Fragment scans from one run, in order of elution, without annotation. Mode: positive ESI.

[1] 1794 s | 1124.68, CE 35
1065.70 100
1066.65 98
1106.62 25
1105.63 23
994.58 8
995.64 8
1096.70 4
1038.73 4
1037.66 4
1095.61 3
863.59 2
898.49 2
1062.74 2
864.47 2
949.65 2
899.65 2
1067.61 1
948.57 1
1061.61 1

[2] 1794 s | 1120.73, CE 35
990.10 100
1007.78 95
1077.62 72
912.66 66
1093.71 63
1076.50 47
863.37 40
670.53 39
819.64 39
674.34 38
948.58 37
798.51 35
1101.85 30
964.82 29
626.04 27
849.70 27
774.86 27
1062.87 26
890.01 22
739.85 21
790.34 18
1015.50 17
994.83 17
655.72 15
651.49 15
432.82 13
840.31 12
779.52 12

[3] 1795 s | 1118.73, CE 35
1100.89 100
794.75 70
1015.02 63
682.65 52
1020.36 35
1095.55 31
650.65 25

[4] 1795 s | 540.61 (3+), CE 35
523.30 100
522.32 92
736.39 74
1056.63 46
512.32 44
496.68 41
347.20 32
486.95 32
315.23 31
472.80 31
509.33 31
259.34 29
485.50 24
428.55 23
503.98 15
795.18 15
499.29 15
680.59 13
441.33 12
290.20 11
531.73 8
296.34 8

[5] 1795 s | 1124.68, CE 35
1066.69 100
1065.68 76
1106.69 21
1105.80 19
994.60 6
995.70 6
1038.69 4
1096.66 4
1037.68 3
864.55 3
1095.62 2
863.56 2
898.57 1
899.55 1
1062.74 1
948.62 1
1061.68 1

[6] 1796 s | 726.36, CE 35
708.19 100
627.48 90
609.47 58
703.31 53
628.70 49
334.39 45
698.32 32
638.22 28
608.38 24
614.51 23
467.30 23
335.38 23
419.57 17
364.96 16
394.16 15
689.59 14
613.74 14
585.05 12
662.18 11
383.30 11
319.15 10
214.12 10
469.87 9
229.48 8
596.34 6
625.64 5
518.05 5
347.31 5

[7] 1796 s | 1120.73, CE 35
1007.67 100
989.85 46
1010.84 38
958.43 33
890.16 26
878.78 26
879.68 23
982.52 22
722.39 22
836.24 22
992.70 20
1056.55 20
912.67 18
628.28 17
973.75 17
1102.39 17
851.84 15
747.45 14
1094.01 14
994.64 14
1015.82 12
963.55 12
666.19 12
1084.56 11
633.44 11
931.57 11
956.62 10
988.38 10

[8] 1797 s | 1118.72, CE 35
1054.55 100
1100.49 57
849.14 42
988.75 30
664.60 24
1058.62 12
848.23 11

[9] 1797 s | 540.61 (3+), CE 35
522.40 100
612.47 97
497.71 90
525.29 71
512.23 46
435.30 45
499.84 33
380.53 29
376.05 26
240.11 25
679.91 24
276.21 20
259.21 15
508.98 14
310.24 14
413.91 14
484.55 13
274.64 12
397.26 8
252.17 7
496.43 7

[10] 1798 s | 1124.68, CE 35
1065.65 100
1066.62 94
1105.65 24
1106.73 22
994.62 8
995.71 5
1037.68 5
1096.65 4
1095.61 3
1038.66 3
863.50 2
864.55 2
1062.65 2
899.51 2
898.54 2
1061.74 1
948.75 1
949.63 1

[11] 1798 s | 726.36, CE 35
609.28 100
628.25 89
708.50 64
707.68 61
627.47 61
613.22 54
644.92 47
608.39 43
636.50 40
660.26 39
709.33 26
713.89 24
425.25 22
649.35 21
614.52 21
371.41 21
596.32 21
692.34 18
557.16 17
469.62 15
690.26 14
380.61 14
682.52 14
319.54 13
348.23 13
631.15 11
243.23 11
467.25 10

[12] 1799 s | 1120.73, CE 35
1093.62 100
989.93 81
778.19 46
1007.77 41
785.46 37
835.51 32
746.37 30
970.20 28
570.45 28
797.23 27
775.33 24
764.46 23
765.79 19
722.55 15
1077.90 15
1020.13 13
1010.87 13
715.30 13
836.47 12
564.69 11
870.62 11
776.93 10
675.90 8
1086.55 7
754.16 7
964.70 7
992.85 6
762.82 5

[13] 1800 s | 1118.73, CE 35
1100.50 100
631.75 55
1074.26 33
1007.44 27
827.06 23
633.45 21
310.23 18

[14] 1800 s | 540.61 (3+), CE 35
736.57 100
523.24 63
425.39 40
517.72 39
501.08 39
343.18 31
460.03 29
454.84 25
511.41 24
932.57 24
263.01 23
365.41 23
467.12 22
753.65 20
495.27 19
1148.43 18
379.60 18
241.46 17
626.47 17
679.83 17
155.13 13
442.80 12
409.35 12
451.05 11
275.40 10
664.59 10
491.66 10
882.06 9

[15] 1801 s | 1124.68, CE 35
1065.66 100
1066.66 92
1105.62 24
1106.62 23
994.62 8
995.70 6
1038.63 4
1095.65 3
1096.72 3
1037.62 3
863.45 3
864.53 2
898.48 1
1062.67 1
899.58 1
1061.73 1
948.64 1
1067.50 1
881.44 1

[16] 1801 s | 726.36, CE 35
609.28 100
627.08 80
627.97 65
707.24 56
640.26 37
708.60 32
546.05 30
645.29 29
628.80 28
646.68 27
353.40 21
377.98 15
648.46 15
613.49 14
528.90 14
644.27 13
658.30 12
275.30 11
608.21 11
518.19 11
681.45 10
694.48 10
490.23 10
241.37 9
367.14 9
417.15 9
651.81 9
667.03 8

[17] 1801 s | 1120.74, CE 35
878.08 100
994.85 65
990.06 63
1062.77 50
964.59 47
1102.69 47
1103.58 44
983.07 43
904.15 42
759.81 41
577.47 39
890.22 36
1093.89 32
1077.70 32
879.62 28
948.47 27
1010.82 26
863.39 26
1007.68 26
566.18 22
545.65 22
486.43 17
564.07 15
1031.96 14
945.45 14
970.13 14
838.49 13
858.92 13

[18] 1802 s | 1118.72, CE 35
712.67 100
765.46 57
666.54 46
743.36 38
664.19 35
1082.06 34
1100.27 32
584.41 26
681.63 25

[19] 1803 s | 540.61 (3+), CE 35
517.53 100
512.40 69
317.73 49
429.18 43
348.43 37
520.15 35
706.55 32
471.98 32
191.21 31
513.63 26
397.51 23
736.59 22
327.21 21
172.05 18
287.42 18
455.19 17
396.33 16
522.22 14
495.54 14
225.21 13
471.16 13
310.05 12
369.12 12
510.13 9

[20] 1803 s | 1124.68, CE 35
1065.64 100
1066.65 84
1105.69 23
1106.64 21
994.57 7
995.67 5
1095.56 5
1038.66 4
1037.67 4
1096.71 3
898.57 2
863.46 2
1062.65 2
864.44 1
949.60 1
1067.64 1
966.74 1
1061.72 1

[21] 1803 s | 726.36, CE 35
627.49 100
707.29 38
681.10 37
609.33 34
679.61 32
690.13 26
708.14 26
628.61 23
597.06 23
583.17 20
613.58 19
467.23 18
249.92 18
624.20 16
666.92 16
522.23 15
682.48 15
685.49 13
594.45 13
566.50 12
478.45 12
431.15 11
392.35 11
292.27 10
259.13 9
607.98 9
686.32 9
683.85 9

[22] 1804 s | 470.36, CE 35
429.43 100
452.20 57
446.68 46
419.25 20
453.17 17
439.08 10
435.58 9
336.93 8
461.72 8
384.84 7
434.35 7
396.79 7
308.93 6
214.35 6
460.63 6
424.22 6
245.22 6
425.67 6
355.04 5
414.59 5
330.88 5
376.64 5
357.21 4
362.16 4
470.33 4
380.76 4
454.07 4
290.95 4

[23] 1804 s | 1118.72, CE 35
1100.90 100
852.63 59
1006.56 51
680.54 42
794.23 41
1072.62 41
989.27 36

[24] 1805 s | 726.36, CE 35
707.80 100
627.43 93
554.73 84
609.00 71
647.92 33
703.84 32
604.74 32
613.49 31
685.77 30
365.91 30
431.49 26
665.82 26
693.07 25
593.93 25
401.38 24
619.30 23
609.65 22
423.40 22
371.46 20
680.26 20
416.90 19
688.58 19
467.41 16
681.61 16
504.24 14
676.27 13
402.18 13
645.56 11

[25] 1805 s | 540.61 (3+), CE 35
736.73 100
509.94 13
491.45 11
497.54 4
671.37 3
475.38 3
523.01 3
680.14 3
1221.66 3
382.85 3
555.41 3
453.89 3
626.87 2
529.28 2
498.27 2
526.01 2
523.82 2
1222.68 2
504.55 2
508.54 2
808.76 2
343.36 2
492.70 2
513.48 2
1194.57 2
583.11 1
936.55 1
556.44 1

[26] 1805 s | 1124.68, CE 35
1066.64 100
1065.67 90
1106.67 26
1105.68 21
994.60 8
995.62 8
1038.62 4
1096.75 4
1095.69 3
1037.65 2
864.46 2
863.56 2
1062.70 2
898.58 2
1061.69 2
899.59 1
1067.65 1
948.66 1
949.73 1

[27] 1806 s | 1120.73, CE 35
879.51 100
1010.81 89
1093.47 86
990.11 67
964.22 50
811.05 48
765.62 40
746.07 39
876.48 39
1007.69 35
948.62 31
964.82 25
811.77 22
994.80 22
987.50 21
599.43 20
853.93 17
1103.87 13
1062.50 12
877.79 12
889.87 11
914.69 11
523.44 10
863.51 10
666.11 10
920.32 7
798.23 7
626.58 6

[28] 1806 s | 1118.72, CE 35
1098.54 100
1099.89 49
1037.06 19
655.16 14
1036.01 12
1100.72 9
524.11 6
1060.82 4

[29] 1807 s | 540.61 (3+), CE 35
494.44 100
316.06 87
424.13 77
398.22 68
337.42 67
496.43 65
351.10 60
583.59 59
395.29 58
317.06 52
522.44 50
472.21 50
349.50 47
284.13 47
314.50 44
415.11 34
511.52 32
505.19 30
408.14 28
510.08 27
523.06 21
430.19 21
484.61 20
497.12 17
359.82 13

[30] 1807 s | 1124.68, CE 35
1065.68 100
1066.65 92
1106.61 26
1105.65 22
994.56 8
995.68 6
1038.60 4
1095.59 3
1096.71 3
1037.65 3
864.57 2
863.60 2
1067.63 2
898.59 2
1061.63 1
948.76 1
899.59 1
1062.69 1
949.57 1

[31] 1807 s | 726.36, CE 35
627.28 100
609.48 94
670.93 92
682.60 76
612.14 57
625.62 45
613.46 44
708.14 40
640.13 39
447.31 39
689.96 38
681.41 38
635.72 34
608.38 34
651.29 31
628.80 26
473.76 26
259.20 24
251.35 22
611.26 21
673.19 21
667.56 21
658.03 19
504.23 18
385.09 17
529.13 16
524.35 16
707.03 15

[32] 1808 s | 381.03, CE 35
312.96 100
312.05 40

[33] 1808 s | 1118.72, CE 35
1006.45 100
1100.60 41
816.41 37
989.45 36
984.13 36
963.00 29
1029.25 21

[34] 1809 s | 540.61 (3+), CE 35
736.46 100
522.69 86
679.92 56
489.63 52
494.12 52
447.33 45
459.37 40
378.37 39
476.61 35
520.34 34
334.17 32
467.62 26
327.51 24
339.32 23
306.14 23
255.07 19
402.43 16
496.07 16
396.65 13
331.25 12
366.25 11
531.89 11
397.37 10
523.45 9
936.37 8

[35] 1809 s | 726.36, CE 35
627.49 100
609.14 43
608.29 42
707.04 32
431.27 31
707.89 26
422.52 25
726.16 24
624.44 22
561.65 20
703.12 17
614.09 17
619.28 16
613.44 16
415.53 15
494.13 13
650.19 12
701.01 11
319.21 11
414.35 10
640.54 10
681.90 9
240.27 9
482.48 9
688.17 9
699.25 9
541.45 9
458.26 8

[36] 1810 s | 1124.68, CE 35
1066.66 100
1065.71 94
1106.63 27
1105.65 21
995.72 7
994.61 7
1038.72 4
1037.73 4
1096.79 4
1095.63 4
863.46 3
864.36 2
898.49 2
899.55 1
1061.57 1
1062.68 1
949.67 1
1067.56 1

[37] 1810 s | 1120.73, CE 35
889.85 100
1093.72 90
1007.38 86
863.55 78
989.63 77
1010.50 57
586.57 53
1038.91 50
894.34 50
1102.11 45
645.38 43
878.12 36
1024.82 33
829.30 27
990.51 25
994.48 24
1077.45 23
605.41 22
957.99 22
818.97 20
965.22 18
848.58 16
964.24 16
798.74 15
1092.60 15
781.75 13
447.71 10
836.49 9

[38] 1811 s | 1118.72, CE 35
649.43 100
795.46 58
666.41 32
727.27 31
1081.69 28
956.22 21
1100.62 19
1084.53 17

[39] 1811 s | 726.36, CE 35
609.38 100
627.44 94
655.44 70
711.65 55
324.19 39
613.26 34
583.72 34
557.73 33
448.08 30
564.23 29
717.43 29
503.33 27
580.99 25
608.41 23
288.19 21
626.03 20
365.42 20
587.50 19
335.23 19
508.22 19
707.40 17
467.38 17
539.63 17
684.27 16
358.02 16
708.29 16
661.51 12
524.77 11

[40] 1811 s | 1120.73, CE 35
990.16 100
1010.44 89
955.27 89
1093.91 86
1007.49 79
674.32 71
890.11 61
925.78 58
948.57 57
560.22 57
512.14 45
789.98 43
433.87 41
866.05 37
777.84 37
364.09 35
994.64 34
1102.40 30
1063.66 29
798.64 28
779.54 25
651.57 23
604.18 22
708.55 22
1077.82 19
514.06 16
796.65 15
966.83 14

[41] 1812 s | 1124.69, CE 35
1066.62 100
1065.63 89
1106.64 24
1105.67 21
995.62 7
994.60 6
1038.69 4
1096.67 3
1037.68 3
1095.67 3
863.41 3
864.60 2
898.53 2
1062.82 2
1061.56 2
899.55 1
949.67 1

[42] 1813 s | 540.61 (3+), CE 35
736.78 100
491.63 23
443.67 13
583.22 10
293.39 9
467.40 8
728.60 8
515.20 8
275.49 7
517.25 7
497.79 7
226.86 6
284.37 6
523.22 6
327.42 6
225.26 5
300.54 5
431.07 5
744.00 4
340.15 4
505.03 4
513.13 4
289.37 4
376.40 4
795.13 4
456.32 4
424.33 3
556.28 3

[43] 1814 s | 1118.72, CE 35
792.31 100
956.47 74
957.36 45
809.22 32
753.62 19
601.49 18

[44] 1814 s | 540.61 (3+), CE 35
736.50 100
474.82 48
522.34 44
490.54 32
351.35 31
523.51 23
496.10 23
251.28 22
467.36 21
508.30 20
373.40 13
241.57 13
379.96 9
369.99 8
794.36 8
425.03 7
327.12 7
494.55 4

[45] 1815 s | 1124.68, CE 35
1065.66 100
1066.64 92
1105.70 26
1106.74 24
994.61 8
995.68 7
1038.82 4
1037.64 3
1095.64 3
1096.63 3
898.54 3
863.47 2
1061.73 2
948.69 2
1062.69 1
899.61 1
864.63 1
1067.68 1

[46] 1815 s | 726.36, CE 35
707.52 100
627.67 83
628.57 66
554.91 51
609.44 49
636.58 36
340.86 31
681.63 29
608.21 28
415.38 24
674.46 21
613.46 21
614.32 21
365.11 20
602.95 18
416.32 18
469.11 18
652.56 18
544.46 16
435.28 14
564.08 14
315.21 14
563.26 14
551.68 14
637.67 11
654.56 10
672.20 10
408.18 10

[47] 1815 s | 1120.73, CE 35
989.93 100
1093.71 61
1092.65 40
994.61 35
1007.19 33
777.86 33
912.46 30
890.28 27
1062.69 24
1007.92 22
1010.49 19
878.03 15
901.98 14
1102.53 14
1082.58 14
765.30 14
863.72 13
789.86 12
1107.14 12
621.26 10
852.60 10
976.64 8
1015.12 8
655.28 8
958.10 8
545.37 7
811.61 6
534.04 6

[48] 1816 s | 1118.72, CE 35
956.30 100
822.46 77
699.29 67
1044.18 60
881.23 54
941.43 45
682.41 35
794.30 35
962.87 12

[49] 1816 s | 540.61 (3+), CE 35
736.38 100
522.42 73
523.49 64
495.07 47
458.40 45
497.19 39
525.26 36
483.89 35
378.85 32
566.62 27
450.06 27
626.32 23
310.03 18
465.88 17
294.50 12
469.47 9
582.99 8
327.29 5

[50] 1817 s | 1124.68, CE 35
1065.69 100
1066.65 99
1106.67 24
1105.69 23
995.59 7
994.64 7
1096.68 4
1038.65 4
1037.63 4
1095.73 3
863.59 3
864.58 2
898.60 2
899.60 1
1062.82 1
1061.62 1
948.65 1

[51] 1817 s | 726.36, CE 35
609.29 100
608.32 98
613.40 62
665.82 58
685.43 58
707.26 52
330.19 51
575.09 45
628.59 44
627.12 42
708.27 38
491.37 36
314.41 31
706.10 31
648.78 29
645.31 26
430.22 25
371.22 24
509.23 24
441.38 22
334.00 21
681.49 21
620.27 18
447.14 18
600.32 18
352.65 18
395.19 18
662.26 16

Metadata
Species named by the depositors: Brassica oleracea var. capitata
Acquired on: LTQ-FT (Thermo Fisher Scientific)
Sample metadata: tissue: leaf; organism: Brassica oleracea var. capitata; cultivar: YR Seisyun; treatment: 0t compost
Title: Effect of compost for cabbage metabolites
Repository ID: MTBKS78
